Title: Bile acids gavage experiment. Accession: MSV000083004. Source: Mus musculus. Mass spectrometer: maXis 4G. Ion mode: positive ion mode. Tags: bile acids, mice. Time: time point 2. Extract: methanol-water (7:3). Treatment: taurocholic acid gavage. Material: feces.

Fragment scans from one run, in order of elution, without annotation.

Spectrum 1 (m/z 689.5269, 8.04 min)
87.0504 -> 41
133.0918 -> 52
241.0359 -> 74
317.1788 -> 55
331.2261 -> 64
332.2234 -> 56
335.1705 -> 47
335.2532 -> 999
336.2599 -> 176
377.2667 -> 642
378.2703 -> 100
379.1766 -> 43
469.3695 -> 125
470.3692 -> 79

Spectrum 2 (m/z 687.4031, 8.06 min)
181.0091 -> 100
241.0331 -> 344
285.1638 -> 76
331.2185 -> 732
332.2248 -> 219
333.2327 -> 88
335.1774 -> 121
335.2532 -> 993
336.2612 -> 151
377.2685 -> 652
378.2770 -> 100
469.3641 -> 999
470.3658 -> 399
687.4038 -> 149

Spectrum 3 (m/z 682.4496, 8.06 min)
141.0188 -> 60
159.0303 -> 227
165.0928 -> 999
166.0975 -> 180
191.1255 -> 45
205.1523 -> 41
295.1571 -> 40
331.2275 -> 226
377.2684 -> 53
378.2673 -> 45
429.3541 -> 46
430.3771 -> 66
469.3287 -> 44
469.3612 -> 45

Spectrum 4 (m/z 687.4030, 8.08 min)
147.1028 -> 143
179.1129 -> 74
191.1296 -> 85
241.0310 -> 590
249.1594 -> 70
255.0460 -> 99
317.1862 -> 89
331.2246 -> 999
332.2269 -> 172
333.2359 -> 139
335.2535 -> 392
377.2615 -> 482
469.3615 -> 621
470.3735 -> 240

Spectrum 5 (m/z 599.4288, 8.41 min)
319.1927 -> 198
320.1939 -> 45
325.2090 -> 46
337.1463 -> 40
337.2036 -> 999
338.2068 -> 95
355.2148 -> 166
356.2232 -> 69

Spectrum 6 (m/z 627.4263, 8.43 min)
109.1105 -> 43
123.0781 -> 42
157.0966 -> 50
247.2381 -> 106
265.2514 -> 81
297.2758 -> 42
297.9927 -> 47
325.2105 -> 999
326.2119 -> 249
338.2031 -> 58
345.1763 -> 47
349.2062 -> 51
350.2003 -> 44
359.2771 -> 47

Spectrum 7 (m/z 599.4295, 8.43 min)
89.0662 -> 45
148.0061 -> 55
176.1423 -> 45
283.2739 -> 43
317.1967 -> 43
319.1881 -> 278
325.2100 -> 49
337.2019 -> 999
338.2104 -> 153
355.2099 -> 157
485.3701 -> 42
597.3470 -> 42

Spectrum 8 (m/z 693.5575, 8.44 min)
133.0897 -> 109
205.1436 -> 78
213.1052 -> 72
325.2166 -> 128
337.1589 -> 62
337.2067 -> 111
337.2695 -> 999
338.2733 -> 186
377.1711 -> 65
377.2612 -> 121
379.2816 -> 674
380.2826 -> 86
691.4431 -> 53
691.4749 -> 54

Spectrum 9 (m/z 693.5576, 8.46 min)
133.0866 -> 48
177.1143 -> 94
325.2069 -> 104
337.2111 -> 63
337.2665 -> 999
338.2726 -> 69
355.2034 -> 46
377.1653 -> 40
377.2640 -> 178
378.2670 -> 78
379.2460 -> 49
379.2809 -> 460
380.2841 -> 53
461.2629 -> 58

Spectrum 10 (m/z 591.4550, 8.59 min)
142.9452 -> 29
175.1537 -> 31
185.8926 -> 31
195.0988 -> 57
261.2177 -> 33
293.2053 -> 276
294.2089 -> 108
297.1191 -> 30
321.2395 -> 286
322.2438 -> 50
362.8603 -> 35
407.1960 -> 34
423.2304 -> 30
591.4561 -> 999

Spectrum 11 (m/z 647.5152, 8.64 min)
133.0911 -> 63
147.1058 -> 58
151.0754 -> 58
157.1267 -> 63
199.0917 -> 58
249.1406 -> 69
257.1161 -> 58
302.8758 -> 61
335.2525 -> 999
336.2273 -> 72
336.2590 -> 181
337.2847 -> 61
373.2988 -> 105
527.2659 -> 84

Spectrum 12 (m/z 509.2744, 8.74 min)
101.0601 -> 60
133.1071 -> 59
137.0626 -> 79
201.0935 -> 60
219.1356 -> 116
227.1236 -> 56
255.1711 -> 57
256.2587 -> 64
283.2601 -> 83
304.1801 -> 58
320.1092 -> 53
397.1946 -> 64
441.2655 -> 75
509.2786 -> 999

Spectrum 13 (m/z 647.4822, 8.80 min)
333.2340 -> 82
337.2334 -> 999
338.2346 -> 180
647.4822 -> 155

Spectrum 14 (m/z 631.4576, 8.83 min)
117.0908 -> 54
123.0469 -> 52
123.1218 -> 48
133.0849 -> 66
135.1239 -> 57
179.1110 -> 46
187.1418 -> 48
192.1479 -> 54
325.2155 -> 153
327.2245 -> 999
328.2290 -> 158
629.3380 -> 61
629.3799 -> 67
631.4561 -> 89

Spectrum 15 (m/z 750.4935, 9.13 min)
89.0667 -> 243
101.0659 -> 160
133.0889 -> 999
147.1040 -> 629
177.1157 -> 261
191.1295 -> 444
199.0989 -> 229
203.1659 -> 164
205.1401 -> 257
213.1055 -> 175
219.1598 -> 154
235.1525 -> 159
249.1674 -> 166
385.2340 -> 159

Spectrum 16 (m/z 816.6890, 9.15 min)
129.0960 -> 52
133.0897 -> 247
147.1051 -> 118
161.1210 -> 84
177.1126 -> 144
184.0746 -> 999
191.1290 -> 171
205.1441 -> 164
209.1288 -> 52
219.1588 -> 72
235.1555 -> 77
257.1360 -> 82
387.2344 -> 68
816.6964 -> 84

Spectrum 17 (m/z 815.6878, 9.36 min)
133.0887 -> 215
145.1250 -> 193
147.1075 -> 222
161.1165 -> 94
177.1144 -> 182
184.0744 -> 999
185.0783 -> 111
191.1265 -> 275
194.1222 -> 97
205.1497 -> 91
215.1440 -> 89
219.1604 -> 143
221.1374 -> 122
627.5358 -> 88

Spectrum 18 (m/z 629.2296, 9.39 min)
331.1021 -> 999
332.1031 -> 119
333.1054 -> 95
343.1008 -> 395
344.1043 -> 109

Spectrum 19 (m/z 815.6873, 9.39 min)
89.0647 -> 90
101.0634 -> 76
129.0931 -> 75
133.0898 -> 153
147.1033 -> 172
184.0753 -> 999
185.0779 -> 69
186.1270 -> 64
191.1285 -> 269
199.0986 -> 60
207.9988 -> 74
213.1175 -> 75
215.1431 -> 65
278.8347 -> 72

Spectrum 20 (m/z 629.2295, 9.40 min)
133.0936 -> 61
331.1028 -> 999
332.1045 -> 169
343.1013 -> 381
344.1071 -> 47

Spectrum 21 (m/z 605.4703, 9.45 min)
117.0955 -> 33
159.1392 -> 30
196.9758 -> 25
262.8730 -> 30
270.9787 -> 30
307.2252 -> 468
308.2261 -> 101
309.1229 -> 59
310.1291 -> 29
320.2221 -> 27
321.2407 -> 235
352.9272 -> 38
543.4373 -> 30
605.4736 -> 999

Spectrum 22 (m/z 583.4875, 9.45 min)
95.0896 -> 104
127.0796 -> 66
135.0071 -> 75
169.0859 -> 66
175.1378 -> 76
217.1974 -> 131
235.2050 -> 172
236.2071 -> 80
242.9243 -> 110
247.0134 -> 72
254.1179 -> 80
299.1378 -> 999
300.1438 -> 264
352.2426 -> 69

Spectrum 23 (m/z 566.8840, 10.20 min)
90.9799 -> 107
135.0057 -> 139
158.9662 -> 484
187.1078 -> 71
219.1348 -> 60
226.9498 -> 999
235.1343 -> 74
251.1336 -> 65
255.2336 -> 62
281.2997 -> 70
282.2809 -> 130
283.2785 -> 125
302.2903 -> 60
447.3087 -> 60

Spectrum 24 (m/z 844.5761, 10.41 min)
133.0876 -> 262
147.1037 -> 233
161.1211 -> 286
175.1353 -> 481
186.1279 -> 318
203.1656 -> 292
215.1472 -> 729
226.9504 -> 375
270.9709 -> 220
273.1909 -> 283
291.2230 -> 351
302.2065 -> 241
331.2205 -> 328
844.5854 -> 999

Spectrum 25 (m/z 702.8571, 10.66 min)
133.0863 -> 67
158.9674 -> 163
226.9544 -> 999
270.9771 -> 64
294.9422 -> 73
331.2066 -> 64
362.9283 -> 174
380.2420 -> 74
430.9054 -> 87
447.2978 -> 117
496.3438 -> 83
563.3835 -> 94
621.4204 -> 78
679.4537 -> 105

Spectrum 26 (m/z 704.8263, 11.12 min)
177.1115 -> 102
181.0837 -> 75
201.0735 -> 74
215.1432 -> 113
226.9517 -> 999
277.1466 -> 77
294.9388 -> 138
298.0224 -> 92
362.9257 -> 530
363.9278 -> 180
383.2610 -> 107
430.9172 -> 682
637.4718 -> 293
663.4698 -> 83

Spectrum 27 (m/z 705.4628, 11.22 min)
226.9502 -> 232
298.9741 -> 73
362.9279 -> 189
430.9073 -> 106
637.4833 -> 999
638.4844 -> 406
639.4901 -> 73

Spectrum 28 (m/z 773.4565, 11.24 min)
87.0520 -> 56
205.1418 -> 56
213.1146 -> 50
226.9541 -> 282
265.2015 -> 48
267.1243 -> 62
303.2214 -> 49
357.2465 -> 69
362.9279 -> 102
430.9160 -> 91
637.3694 -> 59
637.4769 -> 999
638.4799 -> 436
639.4898 -> 98

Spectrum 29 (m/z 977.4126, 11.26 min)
97.0332 -> 71
158.9651 -> 155
226.9494 -> 999
270.9699 -> 74
310.1322 -> 63
325.2072 -> 50
328.0109 -> 54
356.2100 -> 55
362.9224 -> 140
383.1952 -> 60
430.9148 -> 64
436.1543 -> 67
634.8781 -> 74
670.9846 -> 54

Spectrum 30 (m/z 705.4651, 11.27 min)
158.9661 -> 120
161.0206 -> 68
191.1305 -> 76
226.9532 -> 999
239.1364 -> 83
257.1340 -> 67
270.9739 -> 66
294.9278 -> 93
362.9300 -> 208
389.2560 -> 73
430.9200 -> 76
637.4768 -> 569
638.4797 -> 458
639.4895 -> 146

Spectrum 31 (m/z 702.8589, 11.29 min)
87.0537 -> 73
90.9839 -> 73
135.0074 -> 106
137.0559 -> 89
158.9627 -> 204
226.9501 -> 999
227.9543 -> 111
362.9319 -> 82
371.2406 -> 78
433.1542 -> 75
637.4818 -> 333
638.4860 -> 109
645.3629 -> 262
646.3677 -> 171

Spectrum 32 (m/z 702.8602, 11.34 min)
158.9648 -> 132
203.1830 -> 57
221.1073 -> 72
226.9529 -> 999
283.1152 -> 49
294.9444 -> 53
362.9214 -> 171
389.2598 -> 50
498.8049 -> 49
569.3863 -> 69
634.4163 -> 49
637.4701 -> 106
645.3499 -> 53
646.3973 -> 67

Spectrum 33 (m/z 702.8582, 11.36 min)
93.0765 -> 46
103.0203 -> 50
158.9638 -> 108
184.1097 -> 52
226.9525 -> 999
280.0829 -> 48
291.0910 -> 48
309.1185 -> 47
313.1155 -> 46
342.2603 -> 62
362.9268 -> 127
430.9135 -> 56
556.5468 -> 51
637.4708 -> 65

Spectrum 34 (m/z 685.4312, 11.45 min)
86.1037 -> 92
123.0446 -> 85
155.0683 -> 67
158.1248 -> 63
221.0800 -> 67
226.9539 -> 136
253.1375 -> 73
295.1440 -> 87
343.0471 -> 66
355.0091 -> 82
369.1818 -> 63
549.3804 -> 70
683.5905 -> 70
685.4377 -> 999

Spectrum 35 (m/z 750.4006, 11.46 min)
101.0650 -> 110
191.1273 -> 73
226.9522 -> 142
270.9746 -> 107
338.9553 -> 45
389.2552 -> 48
389.7383 -> 45
411.0534 -> 41
492.2313 -> 52
709.3767 -> 999
710.3792 -> 333
711.3795 -> 419
712.3781 -> 121
713.3998 -> 53

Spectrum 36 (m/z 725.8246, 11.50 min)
135.0032 -> 142
186.1247 -> 227
208.1445 -> 111
215.1447 -> 102
233.1191 -> 103
244.1645 -> 133
329.1897 -> 163
389.2495 -> 114
447.2871 -> 143
542.9556 -> 107
679.4628 -> 97
685.3835 -> 176
685.4318 -> 999
686.4291 -> 407

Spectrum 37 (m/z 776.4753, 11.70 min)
89.0669 -> 119
90.9809 -> 64
158.9736 -> 84
181.0855 -> 81
226.9526 -> 96
270.9785 -> 67
285.0649 -> 66
301.1411 -> 69
362.2667 -> 63
407.1761 -> 71
639.4995 -> 999
640.4855 -> 301
641.4938 -> 120
642.4911 -> 71

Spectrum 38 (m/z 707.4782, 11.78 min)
135.0065 -> 45
226.9372 -> 59
237.1168 -> 56
298.9627 -> 50
309.1284 -> 42
359.2536 -> 41
363.1767 -> 43
639.4961 -> 999
640.5016 -> 482
641.5060 -> 125
663.4518 -> 54

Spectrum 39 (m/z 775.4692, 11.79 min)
133.0866 -> 42
159.1374 -> 67
161.0238 -> 40
226.9531 -> 91
263.1595 -> 40
345.1891 -> 52
372.2476 -> 40
639.4888 -> 999
640.4992 -> 422
641.5003 -> 111

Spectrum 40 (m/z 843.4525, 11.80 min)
90.9845 -> 112
158.9673 -> 450
226.9531 -> 999
227.9517 -> 46
639.4929 -> 55

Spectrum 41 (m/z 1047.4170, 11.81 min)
179.0688 -> 42
226.9500 -> 999
294.9402 -> 308
298.9726 -> 55
325.2110 -> 41
343.1626 -> 41
362.9272 -> 455
363.9218 -> 62
365.1455 -> 40
385.1844 -> 40
430.9117 -> 398
431.9207 -> 72
434.9978 -> 47
469.2571 -> 43

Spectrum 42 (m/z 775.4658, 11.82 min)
639.4918 -> 999
640.4980 -> 453
641.5054 -> 106

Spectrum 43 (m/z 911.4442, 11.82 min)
158.9656 -> 145
226.9512 -> 999
294.9409 -> 128
639.4886 -> 61

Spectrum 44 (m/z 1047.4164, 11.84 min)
123.0352 -> 46
145.1261 -> 52
226.9513 -> 999
227.9404 -> 59
280.1279 -> 47
294.9358 -> 199
295.1093 -> 60
297.1396 -> 40
362.9258 -> 355
371.0223 -> 41
430.9149 -> 237
431.1976 -> 47
431.9138 -> 70
913.7313 -> 43

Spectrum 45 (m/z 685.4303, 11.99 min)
685.4318 -> 999

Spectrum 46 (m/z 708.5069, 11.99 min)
191.1350 -> 76
237.1199 -> 81
495.2639 -> 817
496.2643 -> 338
551.3268 -> 999
552.3246 -> 463
553.3408 -> 185
607.3877 -> 833
608.3997 -> 528
609.3966 -> 97
639.4955 -> 425
640.4936 -> 135
663.4497 -> 594
664.4642 -> 232

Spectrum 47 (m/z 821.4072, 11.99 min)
103.0190 -> 52
135.0019 -> 78
159.1377 -> 70
177.1132 -> 48
189.1555 -> 54
191.1287 -> 72
226.9499 -> 89
231.0611 -> 49
270.9785 -> 53
685.4349 -> 999
686.3635 -> 62
686.4394 -> 258
687.4394 -> 149
819.2188 -> 58

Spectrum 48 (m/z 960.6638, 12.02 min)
226.9507 -> 860
227.9556 -> 88
293.1378 -> 122
294.1322 -> 75
294.9325 -> 291
295.1494 -> 999
295.1947 -> 73
296.1559 -> 174
297.1221 -> 126
297.1657 -> 175
298.9698 -> 85
430.9164 -> 131
685.4246 -> 90
687.4698 -> 75

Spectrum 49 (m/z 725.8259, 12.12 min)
685.4315 -> 999
686.4379 -> 454
687.4413 -> 103

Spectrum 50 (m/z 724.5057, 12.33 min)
99.0842 -> 41
115.0804 -> 45
135.0065 -> 44
273.6943 -> 57
293.1554 -> 48
362.9315 -> 46
685.4338 -> 999
686.4328 -> 358
687.4421 -> 108
703.4469 -> 45

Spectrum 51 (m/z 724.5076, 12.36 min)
111.0841 -> 40
117.0909 -> 72
175.1404 -> 51
226.9530 -> 165
237.1114 -> 44
270.9764 -> 83
302.2046 -> 45
381.1932 -> 65
612.4053 -> 59
679.4550 -> 101
685.4302 -> 999
686.3199 -> 42
686.4367 -> 406
703.4551 -> 45

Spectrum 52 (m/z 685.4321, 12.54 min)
115.1129 -> 41
135.0030 -> 51
158.9650 -> 49
185.0567 -> 33
194.0685 -> 34
197.0672 -> 43
226.9536 -> 43
241.0373 -> 34
269.1305 -> 30
275.1213 -> 43
343.2278 -> 32
352.2100 -> 35
683.6209 -> 43
685.4334 -> 999

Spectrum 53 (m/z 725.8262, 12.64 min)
101.0953 -> 80
158.9639 -> 77
195.1019 -> 83
200.1474 -> 82
215.1560 -> 73
226.9488 -> 200
233.1762 -> 149
270.9764 -> 102
283.0516 -> 85
425.2227 -> 85
591.2653 -> 81
685.4308 -> 999
686.4300 -> 662
687.4355 -> 116

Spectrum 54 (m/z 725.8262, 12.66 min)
226.9501 -> 200
313.0386 -> 61
313.1033 -> 63
315.0092 -> 64
329.0946 -> 77
342.2727 -> 61
343.1841 -> 61
413.2549 -> 66
427.2119 -> 68
503.3769 -> 75
589.2094 -> 61
685.4319 -> 999
686.4326 -> 426
687.4389 -> 185

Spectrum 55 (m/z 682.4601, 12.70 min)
137.0584 -> 511
176.0700 -> 519
182.0501 -> 511
215.1454 -> 503
226.9446 -> 961
251.0963 -> 519
270.9712 -> 930
349.1653 -> 503
408.2050 -> 496
478.1488 -> 526
497.1774 -> 564
607.3835 -> 801
615.4819 -> 999
664.4619 -> 511

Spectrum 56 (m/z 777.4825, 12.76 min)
90.9849 -> 42
145.0225 -> 48
157.1220 -> 48
185.0585 -> 43
321.1373 -> 63
323.1501 -> 48
329.1440 -> 58
438.2862 -> 40
641.5041 -> 999
642.5128 -> 539
643.5170 -> 106
717.6089 -> 43

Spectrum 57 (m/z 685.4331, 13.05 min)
135.0027 -> 79
137.0667 -> 49
181.0839 -> 105
287.0401 -> 65
296.1471 -> 56
298.0703 -> 50
321.1660 -> 71
344.9326 -> 57
399.2021 -> 74
448.2839 -> 55
461.2732 -> 50
532.3383 -> 52
683.3446 -> 50
685.4303 -> 999

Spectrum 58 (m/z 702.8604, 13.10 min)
107.0828 -> 51
158.9654 -> 115
161.0195 -> 66
193.0770 -> 51
195.1066 -> 51
226.9512 -> 999
238.1183 -> 66
294.9469 -> 63
307.1522 -> 49
351.2055 -> 67
362.9230 -> 116
430.9102 -> 66
476.3349 -> 69
479.0804 -> 53

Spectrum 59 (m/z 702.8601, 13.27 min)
158.9659 -> 175
226.9510 -> 999
362.9236 -> 121
430.9106 -> 80

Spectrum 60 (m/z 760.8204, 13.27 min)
90.9820 -> 118
158.9647 -> 249
200.9540 -> 185
216.9228 -> 265
226.9509 -> 999
284.9133 -> 100
336.9221 -> 197
352.8983 -> 317
362.9289 -> 141
404.9167 -> 94
420.8793 -> 131
422.8830 -> 86
472.8984 -> 172
540.9077 -> 79

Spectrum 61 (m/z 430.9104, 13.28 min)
90.9822 -> 629
151.0449 -> 49
158.9666 -> 999
226.9501 -> 302
311.2782 -> 65

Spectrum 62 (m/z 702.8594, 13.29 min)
158.9662 -> 104
226.9524 -> 999
294.9352 -> 41
362.9278 -> 143
430.9126 -> 83

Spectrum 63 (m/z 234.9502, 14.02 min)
122.9678 -> 62
132.9041 -> 150
168.9245 -> 163
169.9256 -> 98
183.9125 -> 59
186.9345 -> 264
188.9290 -> 116
201.9266 -> 57
201.9496 -> 61
203.9364 -> 88
204.9454 -> 999
206.9956 -> 56
227.9625 -> 58
234.9518 -> 158
